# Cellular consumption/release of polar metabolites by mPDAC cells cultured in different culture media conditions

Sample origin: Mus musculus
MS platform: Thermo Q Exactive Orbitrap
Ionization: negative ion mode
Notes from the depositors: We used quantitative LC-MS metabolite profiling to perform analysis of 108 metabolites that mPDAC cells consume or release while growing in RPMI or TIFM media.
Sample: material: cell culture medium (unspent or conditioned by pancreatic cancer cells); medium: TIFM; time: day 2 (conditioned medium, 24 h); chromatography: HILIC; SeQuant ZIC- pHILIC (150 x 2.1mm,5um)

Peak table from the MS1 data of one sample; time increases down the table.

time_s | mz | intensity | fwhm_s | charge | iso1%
153 | 147.031 | 2.0e4 | 49 | - | -
155 | 80.917 | 3.7e4 | 28 | - | -
156 | 145.050 | 4.4e4 | 10 | - | -
156 | 133.015 | 3.5e4 | 7 | - | -
156 | 118.928 | 3.0e4 | 45 | - | -
156 | 239.999 | 2.8e4 | 11 | - | -
156 | 128.073 | 2.7e4 | 24 | - | -
157 | 233.069 | 4.4e4 | 6 | - | -
157 | 112.987 | 3.6e4 | 10 | - | -
157 | 199.009 | 3.5e4 | 13 | - | -
157 | 162.961 | 3.3e4 | 40 | - | -
157 | 201.115 | 3.1e4 | 43 | - | -
157 | 246.964 | 2.0e4 | 30 | - | -
158 | 208.936 | 1.3e5 | 39 | - | -
158 | 76.971 | 1.2e5 | 36 | - | -
158 | 191.021 | 1.2e5 | 35 | - | -
158 | 213.966 | 1.0e5 | 13 | - | -
158 | 154.949 | 8.4e4 | 37 | - | -
158 | 210.933 | 5.2e4 | 31 | - | -
158 | 161.047 | 4.4e4 | 20 | - | -
158 | 407.035 | 3.8e4 | 13 | - | -
158 | 227.131 | 2.9e4 | 34 | - | -
158 | 117.066 | 2.4e4 | 12 | - | -
158 | 164.037 | 2.4e4 | 19 | - | -
158 | 343.066 | 2.0e4 | 28 | - | -
158 | 865.173 | 2.0e4 | 16 | - | -
159 | 173.959 | 1.2e5 | 36 | - | -
159 | 203.004 | 3.3e4 | 12 | - | -
161 | 135.046 | 4.9e4 | 13 | - | -
161 | 187.063 | 2.0e4 | 35 | - | -
162 | 118.905 | 2.6e4 | 18 | - | -
162 | 178.967 | 2.2e4 | 55 | - | -
163 | 196.905 | 9.9e4 | 46 | - | -
163 | 113.025 | 3.6e4 | 12 | - | -
163 | 146.989 | 2.4e4 | 11 | - | -
163 | 553.709 | 2.1e4 | 5 | - | -
164 | 170.998 | 2.0e5 | 82 | 1 | 5
164 | 117.930 | 1.1e5 | 163 | - | -
164 | 179.013 | 6.2e4 | 12 | - | -
164 | 242.009 | 3.2e4 | 12 | - | -
164 | 94.993 | 2.0e4 | 21 | - | -
164 | 192.068 | 2.0e4 | 12 | - | -
165 | 235.955 | 1.4e5 | 31 | - | -
165 | 192.913 | 1.2e5 | 48 | - | -
165 | 411.093 | 4.4e4 | 35 | - | -
165 | 196.912 | 3.0e4 | 27 | - | -
165 | 125.901 | 2.4e4 | 16 | - | -
167 | 91.023 | 6.1e4 | 18 | - | -
167 | 320.898 | 4.2e4 | 52 | - | -
167 | 85.013 | 3.8e4 | 47 | - | -
167 | 310.905 | 3.1e4 | 27 | - | -
167 | 171.014 | 2.6e4 | 13 | - | -
168 | 414.879 | 2.9e4 | 39 | - | -
169 | 164.048 | 4.1e4 | 15 | - | -
169 | 313.933 | 2.2e4 | 31 | - | -
170 | 254.884 | 5.7e4 | 41 | - | -
170 | 114.935 | 4.6e4 | 59 | - | -
170 | 147.013 | 3.6e4 | 16 | - | -
171 | 336.901 | 9.5e4 | 60 | 1 | 31
171 | 194.941 | 2.3e4 | 42 | - | -
171 | 286.914 | 2.0e4 | 27 | - | -
173 | 174.956 | 7.1e4 | 40 | - | -
173 | 351.863 | 2.3e4 | 25 | - | -
173 | 233.926 | 2.1e4 | 34 | - | -
173 | 420.858 | 2.0e4 | 40 | - | -
174 | 252.886 | 6.6e4 | 35 | - | -
175 | 232.927 | 1.1e5 | 39 | - | -
175 | 139.065 | 6.1e4 | 16 | - | -
175 | 134.974 | 2.7e4 | 50 | - | -
175 | 307.122 | 2.5e4 | 16 | - | -
176 | 423.915 | 3.1e4 | 10 | - | -
176 | 127.949 | 2.8e4 | 6 | - | -
178 | 274.883 | 4.6e4 | 47 | - | -
179 | 178.052 | 4.5e4 | 13 | - | -
181 | 350.864 | 6.7e4 | 38 | - | -
181 | 275.937 | 2.2e4 | 22 | - | -
182 | 273.885 | 1.0e5 | 42 | - | -
182 | 91.031 | 4.0e4 | 45 | - | -
182 | 137.988 | 2.6e4 | 11 | - | -
184 | 77.015 | 5.7e4 | 34 | - | -
184 | 115.005 | 4.3e4 | 12 | - | -
184 | 423.938 | 3.7e4 | 12 | - | -
184 | 206.952 | 2.4e4 | 18 | - | -
184 | 194.057 | 2.3e4 | 11 | - | -
186 | 499.153 | 3.3e4 | 28 | - | -
186 | 104.004 | 2.2e4 | 5 | - | -
186 | 340.997 | 2.0e4 | 13 | - | -
190 | 75.003 | 4.6e4 | 7 | - | -
191 | 138.989 | 8.2e4 | 233 | - | -
191 | 104.004 | 2.3e4 | 6 | - | -
191 | 662.403 | 2.0e4 | 11 | - | -
192 | 197.105 | 1.2e5 | 13 | - | -
192 | 292.202 | 2.1e4 | 83 | - | -
193 | 128.998 | 3.3e4 | 40 | - | -
193 | 105.003 | 3.0e4 | 33 | - | -
194 | 75.015 | 7.4e4 | 7 | - | -
194 | 98.950 | 2.3e4 | 27 | - | -
196 | 188.988 | 6.3e4 | 17 | - | -
196 | 164.985 | 4.5e4 | 23 | - | -
197 | 77.014 | 1.2e5 | 30 | - | -
197 | 104.004 | 2.6e4 | 18 | - | -
198 | 152.004 | 7.1e4 | 8 | - | -
198 | 166.019 | 2.8e4 | 21 | - | -
201 | 75.003 | 5.8e4 | 18 | - | -
201 | 75.026 | 2.1e4 | 5 | - | -
202 | 124.008 | 1.7e5 | 13 | - | -
202 | 75.015 | 7.2e4 | 8 | - | -
202 | 127.012 | 4.0e4 | 8 | - | -
202 | 423.945 | 3.1e4 | 5 | - | -
202 | 163.989 | 2.8e4 | 27 | - | -
202 | 75.001 | 2.8e4 | 31 | - | -
202 | 221.157 | 2.5e4 | 42 | - | -
203 | 75.016 | 5.7e4 | 11 | - | -
203 | 220.938 | 4.4e4 | 22 | - | -
203 | 380.909 | 3.1e4 | 17 | - | -
203 | 199.009 | 2.3e4 | 17 | - | -
203 | 137.025 | 2.2e4 | 25 | - | -
204 | 75.011 | 1.2e5 | 18 | - | -
205 | 281.251 | 3.3e4 | 29 | - | -
205 | 637.878 | 2.9e4 | 14 | - | -
207 | 132.924 | 2.5e5 | 85 | - | -
207 | 143.109 | 1.1e5 | 24 | 1 | 11
207 | 76.971 | 1.1e5 | 22 | - | -
207 | 75.015 | 7.6e4 | 6 | - | -
207 | 91.023 | 4.9e4 | 14 | - | -
207 | 133.925 | 3.3e4 | 30 | - | -
207 | 440.876 | 2.6e4 | 36 | - | -
208 | 163.114 | 1.3e5 | 28 | 1 | 18
208 | 154.089 | 1.1e5 | 13 | - | -
208 | 115.077 | 1.0e5 | 7 | - | -
208 | 336.330 | 3.0e4 | 27 | - | -
208 | 75.020 | 2.0e4 | 21 | - | -
209 | 108.997 | 2.3e5 | 22 | - | -
209 | 149.062 | 3.8e4 | 10 | - | -
209 | 171.104 | 2.3e4 | 20 | - | -
209 | 165.042 | 2.3e4 | 19 | - | -
209 | 211.099 | 2.1e4 | 28 | - | -
210 | 125.036 | 1.5e5 | 4 | - | -
210 | 135.046 | 1.4e5 | 6 | - | -
210 | 147.013 | 1.3e5 | 6 | - | -
210 | 131.072 | 8.0e4 | 7 | - | -
210 | 171.068 | 4.2e4 | 10 | - | -
210 | 233.069 | 4.0e4 | 8 | - | -
210 | 372.160 | 3.5e4 | 6 | - | -
210 | 285.129 | 3.5e4 | 6 | - | -
210 | 301.123 | 3.2e4 | 6 | - | -
210 | 99.010 | 2.8e4 | 6 | - | -
210 | 261.136 | 2.5e4 | 5 | - | -
210 | 175.099 | 2.2e4 | 5 | - | -
210 | 199.099 | 2.1e4 | 24 | - | -
210 | 157.088 | 2.0e4 | 11 | - | -
210 | 260.131 | 2.0e4 | 21 | - | -
211 | 307.122 | 1.3e5 | 7 | - | -
211 | 164.048 | 1.2e5 | 6 | - | -
211 | 309.104 | 8.3e4 | 6 | - | -
211 | 192.068 | 6.3e4 | 6 | - | -
211 | 101.062 | 5.7e4 | 7 | - | -
211 | 157.052 | 3.7e4 | 8 | - | -
211 | 405.162 | 3.1e4 | 6 | - | -
211 | 137.968 | 2.6e4 | 10 | - | -
211 | 202.110 | 2.5e4 | 5 | - | -
211 | 215.116 | 2.4e4 | 7 | - | -
211 | 187.063 | 2.3e4 | 6 | - | -
211 | 189.079 | 2.0e4 | 18 | - | -
213 | 133.993 | 5.4e4 | 8 | - | -
213 | 304.081 | 4.8e4 | 7 | - | -
213 | 285.075 | 3.9e4 | 7 | - | -
213 | 158.084 | 3.5e4 | 6 | - | -
213 | 143.073 | 3.3e4 | 16 | - | -
213 | 178.967 | 3.2e4 | 8 | - | -
213 | 123.057 | 3.1e4 | 5 | - | -
213 | 165.051 | 3.0e4 | 5 | - | -
213 | 122.039 | 2.9e4 | 6 | - | -
213 | 220.067 | 2.7e4 | 7 | - | -
213 | 321.012 | 2.7e4 | 10 | - | -
213 | 407.035 | 2.4e4 | 7 | - | -
213 | 277.062 | 2.4e4 | 11 | - | -
213 | 209.047 | 2.3e4 | 6 | - | -
213 | 226.020 | 2.2e4 | 8 | - | -
214 | 162.904 | 5.2e4 | 8 | - | -
214 | 164.901 | 4.2e4 | 7 | - | -
214 | 194.078 | 4.0e4 | 7 | - | -
214 | 323.010 | 2.8e4 | 7 | - | -
214 | 149.029 | 2.4e4 | 6 | - | -
214 | 479.219 | 2.2e4 | 8 | - | -
214 | 346.092 | 2.2e4 | 6 | - | -
214 | 231.046 | 2.1e4 | 7 | - | -
214 | 334.947 | 2.1e4 | 8 | - | -
215 | 159.476 | 3.4e4 | 30 | - | -
215 | 150.067 | 3.1e4 | 11 | - | -
216 | 188.037 | 9.4e4 | 8 | - | -
216 | 368.024 | 2.7e4 | 7 | - | -
216 | 75.019 | 2.5e4 | 12 | - | -
217 | 194.057 | 2.5e5 | 8 | - | -
217 | 116.935 | 5.4e4 | 8 | - | -
217 | 187.907 | 3.2e4 | 19 | - | -
219 | 194.870 | 1.5e5 | 12 | - | -
219 | 196.868 | 1.5e5 | 11 | - | -
219 | 125.901 | 1.1e5 | 19 | - | -
219 | 114.937 | 1.1e5 | 20 | - | -
219 | 214.835 | 8.7e4 | 13 | - | -
219 | 212.837 | 8.0e4 | 13 | - | -
219 | 203.836 | 6.5e4 | 12 | - | -
219 | 132.869 | 4.3e4 | 19 | - | -
219 | 167.853 | 3.2e4 | 22 | - | -
219 | 132.930 | 3.1e4 | 22 | - | -
219 | 293.109 | 2.5e4 | 14 | - | -
220 | 143.917 | 2.1e5 | 20 | - | -
220 | 107.935 | 1.4e5 | 17 | - | -
220 | 195.062 | 7.5e4 | 11 | - | -
220 | 205.834 | 7.1e4 | 12 | - | -
220 | 130.932 | 6.6e4 | 19 | - | -
220 | 134.866 | 3.2e4 | 8 | - | -
220 | 207.832 | 2.9e4 | 12 | - | -
220 | 144.917 | 2.7e4 | 20 | - | -
220 | 189.042 | 2.1e4 | 10 | - | -
220 | 637.882 | 2.1e4 | 11 | - | -
221 | 127.898 | 9.4e4 | 18 | - | -
221 | 198.867 | 4.2e4 | 8 | - | -
221 | 115.005 | 3.4e4 | 35 | - | -
221 | 94.985 | 3.3e4 | 8 | - | -
221 | 114.903 | 3.2e4 | 18 | - | -
221 | 257.927 | 2.6e4 | 33 | - | -
221 | 122.073 | 2.4e4 | 8 | - | -
221 | 173.047 | 2.1e4 | 18 | - | -
222 | 242.015 | 9.3e4 | 11 | - | -
222 | 117.057 | 7.1e4 | 13 | - | -
222 | 216.832 | 4.0e4 | 12 | - | -
222 | 137.988 | 2.1e4 | 53 | - | -
223 | 206.050 | 4.1e4 | 12 | - | -
225 | 169.851 | 4.4e4 | 24 | - | -
225 | 94.978 | 3.5e4 | 17 | - | -
225 | 134.974 | 2.2e4 | 50 | - | -
226 | 180.071 | 4.3e4 | 8 | - | -
226 | 242.963 | 2.9e4 | 68 | - | -
226 | 423.947 | 2.7e4 | 11 | - | -
226 | 523.376 | 2.0e4 | 30 | - | -
227 | 229.040 | 3.5e4 | 8 | - | -
228 | 76.971 | 1.1e5 | 23 | - | -
228 | 313.934 | 2.1e4 | 16 | - | -
229 | 320.898 | 4.0e4 | 64 | - | -
229 | 126.988 | 2.2e4 | 12 | - | -
231 | 298.959 | 1.4e5 | 10 | - | -
231 | 176.040 | 1.3e5 | 13 | 1 | 8
231 | 101.025 | 5.0e4 | 15 | - | -
231 | 376.937 | 2.4e4 | 10 | - | -
231 | 300.956 | 2.0e4 | 8 | - | -
232 | 114.021 | 4.1e4 | 16 | - | -
232 | 205.093 | 3.3e4 | 12 | - | -
232 | 141.925 | 3.1e4 | 17 | - | -
232 | 347.991 | 2.3e4 | 24 | - | -
233 | 174.024 | 6.8e4 | 17 | - | -
233 | 637.892 | 2.8e4 | 10 | - | -
235 | 139.078 | 4.6e4 | 12 | - | -
235 | 277.966 | 4.0e4 | 40 | - | -
237 | 153.983 | 2.0e5 | 12 | - | -
237 | 379.147 | 3.5e4 | 15 | - | -
237 | 194.014 | 2.4e4 | 24 | - | -
238 | 357.035 | 5.4e4 | 11 | - | -
238 | 327.950 | 2.1e4 | 13 | - | -
238 | 224.062 | 2.1e4 | 9 | - | -
238 | 865.170 | 2.0e4 | 29 | - | -
239 | 252.886 | 6.7e4 | 42 | - | -
239 | 159.031 | 2.1e4 | 18 | - | -
240 | 138.068 | 2.9e4 | 11 | - | -
240 | 297.920 | 2.8e4 | 27 | - | -
242 | 191.058 | 6.0e4 | 15 | - | -
242 | 94.984 | 3.4e4 | 26 | - | -
243 | 76.971 | 1.1e5 | 23 | - | -
243 | 147.067 | 9.3e4 | 12 | - | -
244 | 159.068 | 5.1e4 | 24 | - | -
244 | 138.057 | 2.6e4 | 16 | - | -
245 | 87.046 | 5.6e4 | 17 | - | -
246 | 192.090 | 3.5e4 | 12 | - | -
246 | 168.068 | 2.4e4 | 15 | - | -
248 | 267.093 | 2.3e5 | 13 | 1 | 15
248 | 227.069 | 4.6e4 | 12 | - | -
249 | 193.102 | 3.2e4 | 17 | - | -
249 | 133.043 | 3.0e4 | 11 | - | -
251 | 145.052 | 2.1e4 | 38 | - | -
253 | 145.985 | 3.0e4 | 27 | - | -
253 | 637.905 | 2.7e4 | 12 | - | -
253 | 119.977 | 2.2e4 | 16 | - | -
254 | 133.993 | 1.9e5 | 12 | - | -
254 | 105.937 | 7.0e4 | 55 | - | -
254 | 227.999 | 2.4e4 | 9 | - | -
254 | 213.014 | 2.3e4 | 19 | - | -
254 | 480.868 | 2.1e4 | 15 | - | -
255 | 141.925 | 3.8e4 | 55 | - | -
255 | 163.091 | 3.7e4 | 9 | - | -
255 | 502.850 | 2.2e4 | 47 | - | -
256 | 122.969 | 7.2e4 | 180 | - | -
256 | 366.002 | 5.5e4 | 15 | - | -
256 | 114.057 | 2.2e4 | 13 | - | -
257 | 111.016 | 7.8e4 | 5 | - | -
257 | 111.014 | 4.9e4 | 10 | - | -
257 | 80.917 | 4.1e4 | 22 | - | -
257 | 137.942 | 3.3e4 | 85 | - | -
257 | 111.009 | 3.2e4 | 11 | - | -
259 | 414.879 | 3.5e4 | 67 | - | -
259 | 111.007 | 3.1e4 | 8 | - | -
260 | 194.047 | 7.8e4 | 12 | - | -
260 | 357.104 | 5.0e4 | 15 | - | -
260 | 172.996 | 4.3e4 | 13 | - | -
260 | 195.004 | 3.4e4 | 12 | - | -
261 | 76.971 | 1.3e5 | 8 | - | -
261 | 112.018 | 1.2e5 | 12 | - | -
261 | 135.946 | 7.0e4 | 90 | - | -
261 | 284.987 | 4.7e4 | 16 | - | -
261 | 115.034 | 3.4e4 | 12 | - | -
261 | 175.009 | 2.9e4 | 12 | - | -
261 | 753.652 | 2.1e4 | 17 | - | -
262 | 151.014 | 8.7e4 | 13 | - | -
262 | 159.477 | 3.3e4 | 15 | - | -
262 | 115.922 | 2.9e4 | 36 | - | -
262 | 207.089 | 2.8e4 | 13 | - | -
262 | 126.954 | 2.4e4 | 13 | - | -
262 | 194.031 | 2.0e4 | 28 | - | -
263 | 111.034 | 2.7e4 | 8 | - | -
265 | 212.004 | 9.1e4 | 12 | - | -
265 | 111.026 | 4.6e4 | 15 | - | -
265 | 255.994 | 2.6e4 | 11 | - | -
265 | 111.005 | 2.6e4 | 13 | - | -
265 | 111.037 | 2.4e4 | 11 | - | -
265 | 133.003 | 2.4e4 | 13 | - | -
266 | 90.028 | 3.4e4 | 13 | - | -
266 | 662.405 | 2.1e4 | 29 | - | -
267 | 274.883 | 4.9e4 | 90 | - | -
267 | 423.944 | 3.5e4 | 7 | - | -
267 | 115.004 | 3.1e4 | 21 | - | -
268 | 144.031 | 3.1e4 | 33 | - | -
269 | 335.014 | 7.1e4 | 12 | - | -
269 | 197.825 | 2.4e4 | 6 | - | -
269 | 133.648 | 2.2e4 | 6 | - | -
271 | 76.971 | 1.2e5 | 17 | - | -
271 | 136.992 | 3.5e4 | 12 | - | -
271 | 378.035 | 2.7e4 | 12 | - | -
272 | 144.050 | 2.0e5 | 15 | - | -
272 | 281.110 | 6.1e4 | 17 | - | -
273 | 179.037 | 2.5e4 | 18 | - | -
274 | 310.905 | 4.3e4 | 38 | - | -
276 | 188.067 | 3.5e4 | 19 | 3 | 38
276 | 94.985 | 2.9e4 | 8 | - | -
277 | 181.102 | 1.3e5 | 18 | - | -
277 | 254.884 | 7.1e4 | 53 | - | -
277 | 415.982 | 4.1e4 | 12 | - | -
278 | 276.934 | 8.3e4 | 173 | - | -
279 | 186.043 | 2.2e4 | 18 | - | -
280 | 423.941 | 2.4e4 | 7 | - | -
280 | 499.153 | 2.3e4 | 41 | - | -
282 | 411.093 | 6.7e4 | 112 | - | -
282 | 637.926 | 2.8e4 | 21 | - | -
283 | 252.886 | 7.3e4 | 44 | - | -
283 | 115.004 | 3.0e4 | 17 | - | -
284 | 115.922 | 3.0e4 | 25 | - | -
284 | 337.901 | 2.5e4 | 35 | - | -
285 | 423.948 | 3.0e4 | 8 | - | -
285 | 553.731 | 2.1e4 | 7 | - | -
288 | 277.966 | 4.4e4 | 37 | - | -
288 | 335.905 | 3.5e4 | 33 | - | -
288 | 159.482 | 3.4e4 | 13 | - | -
289 | 124.008 | 6.5e4 | 44 | - | -
289 | 139.977 | 3.1e4 | 50 | - | -
289 | 280.117 | 2.0e4 | 13 | - | -
290 | 76.971 | 1.2e5 | 23 | - | -
290 | 118.034 | 6.4e4 | 11 | - | -
290 | 358.883 | 3.4e4 | 83 | 1 | 34
290 | 398.876 | 2.5e4 | 48 | - | -
290 | 294.906 | 2.3e4 | 45 | - | -
290 | 221.157 | 2.0e4 | 56 | - | -
291 | 115.004 | 2.6e4 | 13 | - | -
293 | 389.094 | 4.9e4 | 18 | - | -
293 | 637.938 | 2.5e4 | 11 | - | -
293 | 134.062 | 2.2e4 | 11 | - | -
293 | 104.004 | 2.1e4 | 8 | - | -
294 | 139.065 | 2.3e5 | 15 | - | -
294 | 90.020 | 1.8e5 | 15 | - | -
294 | 350.864 | 8.3e4 | 91 | - | -
294 | 86.025 | 2.7e4 | 10 | - | -
294 | 220.104 | 2.0e4 | 8 | - | -
295 | 110.977 | 2.4e5 | 5 | - | -
295 | 188.941 | 7.9e4 | 127 | - | -
295 | 228.934 | 4.7e4 | 106 | - | -
295 | 152.004 | 4.5e4 | 10 | - | -
295 | 162.962 | 3.9e4 | 18 | - | -
295 | 141.925 | 3.9e4 | 16 | - | -
295 | 248.082 | 3.3e4 | 13 | - | -
297 | 185.014 | 7.0e4 | 12 | - | -
297 | 131.036 | 3.1e4 | 24 | - | -
299 | 132.013 | 7.3e4 | 12 | - | -
299 | 132.031 | 2.1e4 | 14 | - | -
300 | 80.012 | 9.6e4 | 104 | - | -
300 | 485.138 | 3.5e4 | 6 | - | -
300 | 405.013 | 2.0e4 | 16 | - | -
300 | 137.988 | 2.0e4 | 37 | - | -
301 | 284.943 | 1.1e5 | 11 | - | -
301 | 267.093 | 4.4e4 | 14 | - | -
301 | 112.972 | 2.6e4 | 12 | - | -
301 | 233.976 | 2.4e4 | 35 | - | -
301 | 362.921 | 2.4e4 | 12 | - | -
